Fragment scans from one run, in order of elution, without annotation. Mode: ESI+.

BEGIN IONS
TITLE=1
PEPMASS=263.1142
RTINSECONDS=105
191.074 999
182.068 983
219.014 323
173.051 320
200.079 314
237.067 298
207.032 241
191.126 222
233.097 222
129.018 216
263.115 206
162.974 203
190.179 200
146.041 193
186.081 190
252.165 187
165.046 181
237.030 181
175.033 178
207.135 178
210.119 178
153.956 174
155.043 174
255.037 174
165.007 171
100.969 168
191.093 168
219.052 168
185.116 162
227.089 159
164.053 152
235.024 149
144.993 143
186.998 143
248.025 143
135.946 140
END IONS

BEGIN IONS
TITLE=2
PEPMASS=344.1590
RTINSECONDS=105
185.078 999
263.113 712
191.077 127
155.046 110
182.073 99
200.078 99
146.039 93
291.071 91
238.058 88
219.050 86
237.063 81
284.135 69
127.993 65
255.040 63
227.090 62
191.024 61
223.046 58
164.047 57
103.047 55
174.989 55
201.043 55
201.001 54
142.101 51
237.023 51
255.075 51
264.116 50
163.072 49
313.083 49
164.077 48
197.036 48
238.030 48
210.924 47
199.008 46
275.159 44
309.085 44
332.152 44
END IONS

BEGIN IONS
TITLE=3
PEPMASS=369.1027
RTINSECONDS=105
243.072 999
297.081 661
226.070 551
242.076 506
198.033 493
269.092 441
267.094 435
264.944 428
183.013 415
225.056 409
179.065 396
205.066 396
171.011 389
171.038 383
223.105 383
202.031 376
188.213 370
205.032 370
205.096 363
207.101 363
145.093 350
201.154 350
367.166 350
353.341 344
153.052 331
160.071 331
327.163 331
240.130 324
244.066 324
151.020 318
170.012 305
271.089 298
277.124 279
163.022 240
183.050 227
367.280 221
END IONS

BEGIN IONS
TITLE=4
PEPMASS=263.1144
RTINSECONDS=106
191.075 999
182.068 479
200.079 477
164.054 253
193.002 248
207.031 240
208.978 231
237.064 213
147.033 204
263.114 202
247.046 161
146.043 148
216.006 128
183.071 126
219.028 124
193.066 118
163.025 115
155.043 111
155.087 105
236.029 105
119.016 104
189.015 104
192.061 104
247.192 100
188.019 98
237.026 98
173.045 96
134.975 94
193.043 92
162.999 89
173.013 89
191.010 89
219.037 89
227.081 89
221.058 81
235.022 81
END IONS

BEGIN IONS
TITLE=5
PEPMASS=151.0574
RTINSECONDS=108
140.052 999
122.032 903
117.089 879
81.069 806
107.069 710
116.014 602
100.989 481
97.985 241
END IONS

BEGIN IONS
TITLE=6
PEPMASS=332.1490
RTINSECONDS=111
149.058 999
133.083 449
164.052 392
307.041 360
324.136 354
285.178 348
163.005 341
311.123 341
197.072 329
315.222 310
87.043 303
109.097 278
191.063 272
150.988 259
311.162 253
305.114 234
330.192 196
289.137 190
END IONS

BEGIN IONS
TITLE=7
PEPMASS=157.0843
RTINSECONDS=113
157.083 999
77.602 616
END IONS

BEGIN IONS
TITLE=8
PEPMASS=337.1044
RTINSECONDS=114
337.106 999
314.145 574
167.021 407
168.995 383
185.079 359
315.147 359
220.131 353
291.066 323
319.130 287
275.159 275
319.283 275
177.062 263
297.893 257
276.153 239
282.873 215
256.085 203
296.104 185
291.127 180
281.094 168
224.128 138
319.727 108
133.076 96
247.043 54
175.128 36
END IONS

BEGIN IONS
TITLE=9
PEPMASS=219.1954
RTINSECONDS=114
125.061 999
89.057 558
204.131 441
191.181 318
173.061 302
201.185 302
176.930 271
205.032 155
164.906 147
END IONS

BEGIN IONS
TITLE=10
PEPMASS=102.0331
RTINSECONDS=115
91.027 999
88.019 952
100.028 952
88.077 250
END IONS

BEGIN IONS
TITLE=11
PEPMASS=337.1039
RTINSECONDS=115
337.108 999
309.089 405
160.940 382
205.023 371
313.202 365
314.153 360
79.043 337
219.123 325
233.069 303
273.118 303
291.120 303
177.101 291
267.000 291
147.037 263
290.131 263
335.122 245
109.099 240
271.092 234
319.272 234
240.244 217
320.289 143
315.151 114
END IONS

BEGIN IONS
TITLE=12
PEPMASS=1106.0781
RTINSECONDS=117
185.077 999
186.080 240
943.988 218
183.144 180
389.199 138
749.711 133
553.887 130
642.448 126
185.111 121
333.929 119
389.368 119
747.758 114
808.718 114
559.902 109
534.912 104
723.480 102
944.992 102
193.773 97
869.918 97
764.552 88
396.869 83
775.076 81
466.969 78
475.240 78
652.017 78
841.217 78
1051.733 78
818.960 74
861.472 69
611.400 66
915.027 66
842.867 64
888.077 64
736.073 62
1013.532 62
748.770 59
END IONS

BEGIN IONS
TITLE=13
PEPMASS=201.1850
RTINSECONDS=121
164.057 999
188.115 878
179.110 867
137.994 842
198.134 806
103.077 758
183.112 746
181.156 734
201.187 734
183.048 493
183.139 445
107.094 337
98.087 277
168.045 144
183.171 144
141.931 132
END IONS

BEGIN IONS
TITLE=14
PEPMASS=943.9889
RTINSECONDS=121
943.988 999
448.894 446
452.540 419
185.079 412
390.161 371
350.082 364
201.061 351
570.997 338
385.233 297
468.018 297
249.068 277
910.721 257
747.270 250
452.650 243
623.359 243
574.770 236
779.466 236
732.007 230
746.542 230
906.275 230
400.207 216
524.832 216
536.974 209
704.823 209
663.632 203
546.139 196
733.051 196
843.572 196
131.824 189
186.089 182
743.801 175
517.403 162
545.034 155
669.334 155
468.964 108
643.638 101
END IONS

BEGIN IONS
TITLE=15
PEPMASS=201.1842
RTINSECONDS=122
201.182 999
164.049 615
159.973 451
191.076 446
94.933 429
177.967 418
179.106 412
95.096 395
103.075 384
89.059 350
180.016 327
174.056 322
128.953 316
141.120 305
176.974 305
194.965 305
173.014 299
116.003 260
183.171 203
186.971 158
149.135 147
END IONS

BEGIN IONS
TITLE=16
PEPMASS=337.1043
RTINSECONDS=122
337.104 999
175.036 443
314.144 375
291.124 369
197.064 358
203.966 340
288.194 335
274.102 312
313.144 301
207.135 284
296.323 278
332.148 272
320.164 255
335.147 255
285.144 250
237.062 221
157.044 204
283.094 187
283.070 165
319.290 131
END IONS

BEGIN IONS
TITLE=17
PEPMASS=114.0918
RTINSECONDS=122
114.091 999
96.083 234
END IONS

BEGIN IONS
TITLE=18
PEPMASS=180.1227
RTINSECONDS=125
163.096 999
145.087 695
162.007 440
91.042 369
95.084 331
139.967 315
174.978 315
89.057 299
139.975 299
130.949 293
109.049 288
180.125 282
91.073 266
139.037 250
162.061 250
157.977 244
133.062 239
143.996 228
164.001 228
146.089 163
146.897 157
END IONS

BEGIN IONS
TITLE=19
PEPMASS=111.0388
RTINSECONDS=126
87.003 999
97.027 536
108.024 507
99.017 456
90.871 398
88.023 391
102.034 326
END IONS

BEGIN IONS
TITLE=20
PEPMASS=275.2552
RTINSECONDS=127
257.247 999
258.176 420
89.059 412
144.938 404
256.906 374
213.184 359
248.987 320
107.067 305
157.034 297
275.258 282
END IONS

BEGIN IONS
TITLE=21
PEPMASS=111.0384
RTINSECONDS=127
99.013 999
87.003 876
108.015 573
111.038 549
79.016 532
96.007 508
88.002 475
98.985 319
90.030 246
83.061 229
103.099 164
END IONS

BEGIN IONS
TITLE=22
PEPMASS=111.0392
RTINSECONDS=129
88.025 999
87.002 958
99.014 685
87.991 537
91.029 537
96.011 487
79.024 239
END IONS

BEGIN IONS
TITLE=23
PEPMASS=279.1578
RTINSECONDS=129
149.024 999
191.096 888
184.085 675
251.131 647
221.158 564
261.181 500
179.142 481
218.112 472
95.082 462
200.874 444
205.095 444
91.053 407
113.959 379
277.217 379
212.984 361
197.131 194
261.217 166
276.275 148
168.959 55
END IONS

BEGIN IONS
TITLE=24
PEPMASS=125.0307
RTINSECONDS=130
97.105 999
89.960 666
107.065 203
END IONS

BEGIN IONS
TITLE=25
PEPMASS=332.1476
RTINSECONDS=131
149.060 999
269.184 265
168.048 248
265.057 243
99.043 226
241.209 217
185.079 209
205.043 204
296.190 191
273.109 187
219.059 178
209.117 135
260.908 70
END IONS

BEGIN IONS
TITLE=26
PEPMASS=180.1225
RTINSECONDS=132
91.040 999
161.064 555
109.051 533
162.072 533
180.122 525
124.010 511
165.095 422
157.997 392
158.979 370
107.073 355
133.062 340
163.097 296
143.992 289
157.980 266
145.084 192
139.974 148
END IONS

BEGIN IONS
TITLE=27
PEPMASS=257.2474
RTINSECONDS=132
257.244 999
173.035 529
100.991 509
76.079 443
101.061 437
97.062 390
201.187 357
181.073 351
156.184 324
223.132 291
205.186 146
215.198 132
END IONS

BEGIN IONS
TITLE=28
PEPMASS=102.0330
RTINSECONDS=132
88.023 999
79.013 984
97.007 883
88.920 362
END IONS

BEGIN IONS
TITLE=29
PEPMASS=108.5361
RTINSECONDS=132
96.007 999
90.947 816
99.861 533
87.113 433
END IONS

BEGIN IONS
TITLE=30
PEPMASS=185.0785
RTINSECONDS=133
185.079 999
116.003 109
153.066 87
165.079 87
125.985 77
125.032 70
132.966 70
181.127 68
167.016 61
161.973 60
163.113 57
139.075 55
END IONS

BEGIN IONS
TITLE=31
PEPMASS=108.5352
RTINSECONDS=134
96.013 999
90.955 956
87.004 871
105.014 185
END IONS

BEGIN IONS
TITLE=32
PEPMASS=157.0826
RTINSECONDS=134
157.084 999
126.041 437
140.983 341
141.053 311
132.980 245
140.078 197
END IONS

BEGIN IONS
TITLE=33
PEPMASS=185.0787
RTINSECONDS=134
185.079 999
145.103 141
143.994 118
162.023 80
113.967 75
125.985 70
124.120 67
162.004 67
114.961 64
139.117 60
180.021 56
179.949 37
179.981 37
149.127 34
180.216 21
END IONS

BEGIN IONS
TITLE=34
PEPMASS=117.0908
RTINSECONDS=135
117.087 999
98.979 876
100.024 645
91.000 569
END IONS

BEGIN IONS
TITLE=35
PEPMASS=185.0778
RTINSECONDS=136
185.080 999
125.988 127
84.963 116
161.968 114
102.972 103
142.956 101
183.096 98
145.120 94
166.023 88
167.101 88
148.972 85
81.069 83
165.169 83
97.967 81
122.003 76
135.895 70
143.994 68
END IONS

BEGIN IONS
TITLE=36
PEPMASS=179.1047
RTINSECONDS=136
163.096 999
91.035 405
145.086 374
119.048 368
91.076 362
117.091 325
95.044 300
125.016 282
137.991 245
162.061 245
162.003 196
124.950 123
127.167 86
END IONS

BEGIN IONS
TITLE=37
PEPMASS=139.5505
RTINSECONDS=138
84.962 999
116.962 952
121.024 936
114.086 904
97.961 618
END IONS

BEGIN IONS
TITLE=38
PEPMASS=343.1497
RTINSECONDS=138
183.098 999
163.073 677
257.146 516
258.979 510
228.203 436
183.128 429
275.150 396
89.059 389
185.983 369
327.203 362
328.195 349
258.838 342
185.074 329
231.056 322
133.085 315
264.145 309
341.275 248
253.088 241
325.203 94
END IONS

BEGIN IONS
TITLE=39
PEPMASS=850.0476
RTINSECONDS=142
808.002 999
850.056 442
523.958 301
808.193 293
566.952 268
675.981 268
636.125 264
338.080 252
809.007 252
591.311 244
339.950 223
580.748 206
258.969 198
403.107 190
521.980 186
686.492 186
452.046 178
809.058 178
431.956 173
268.923 165
472.968 161
505.762 161
543.965 157
544.848 157
250.910 153
344.917 153
308.223 149
693.977 149
808.905 140
474.067 136
431.139 132
633.075 124
504.135 116
637.219 116
808.108 116
584.976 111
END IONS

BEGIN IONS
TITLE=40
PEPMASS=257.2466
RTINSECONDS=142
257.247 999
215.142 621
183.171 576
201.168 558
235.059 558
91.029 549
253.059 423
105.032 414
137.103 414
239.142 414
104.069 405
163.146 387
189.127 342
197.097 324
236.047 306
149.127 288
215.204 288
157.017 243
END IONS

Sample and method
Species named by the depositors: Homo sapiens
Mass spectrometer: maXis
This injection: method: UPLC-Q-TOF maXis positive mode; material: personal beauty product
Study: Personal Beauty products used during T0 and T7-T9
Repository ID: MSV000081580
